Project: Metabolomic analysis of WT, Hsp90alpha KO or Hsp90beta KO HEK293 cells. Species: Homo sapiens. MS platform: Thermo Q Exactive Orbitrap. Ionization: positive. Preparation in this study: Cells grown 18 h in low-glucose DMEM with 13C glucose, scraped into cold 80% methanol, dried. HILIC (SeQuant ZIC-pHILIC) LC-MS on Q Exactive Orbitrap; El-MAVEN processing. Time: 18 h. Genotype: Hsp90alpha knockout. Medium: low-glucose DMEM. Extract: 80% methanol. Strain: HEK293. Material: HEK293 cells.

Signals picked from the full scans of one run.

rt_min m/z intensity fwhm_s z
12.37 137.046 9.1e4 27 -
12.37 373.911 8.7e4 48 -
12.37 801.848 8.5e4 24 -
12.37 588.868 7.6e4 26 -
12.37 349.054 6.0e4 17 -
12.37 354.071 5.2e4 16 -
12.37 684.254 4.9e4 17 -
12.37 341.003 4.0e4 23 -
12.37 784.821 3.8e4 7 -
12.37 351.060 3.7e4 22 -
12.37 556.793 3.1e4 23 -
12.39 98.984 3.4e5 22 -
12.39 116.011 3.2e5 26 -
12.39 392.914 1.9e5 21 -
12.39 409.941 1.7e5 23 -
12.39 170.012 1.5e5 12 -
12.39 353.920 1.4e5 33 -
12.39 605.895 1.3e5 24 -
12.39 430.861 9.8e4 48 -
12.39 414.884 9.5e4 43 -
12.39 703.871 8.5e4 19 -
12.39 686.845 4.3e4 24 -
12.39 249.091 3.4e4 16 -
12.39 319.161 3.0e4 16 -
12.41 357.933 5.0e4 42 -
12.41 247.047 3.7e4 36 -
12.41 269.976 3.0e4 8 -
12.41 157.061 2.9e4 48 -
12.43 638.927 4.1e4 19 -
12.45 146.027 3.4e5 17 1
12.45 400.900 5.1e4 32 -
12.45 531.864 4.6e4 36 -
12.45 149.037 4.2e4 13 -
12.45 141.102 2.8e4 21 -
12.47 148.034 2.0e5 17 -
12.47 112.050 1.0e5 20 -
12.47 401.060 5.2e4 16 -
12.47 121.069 3.1e4 47 -
12.49 329.075 1.8e5 15 -
12.49 202.107 5.0e4 21 -
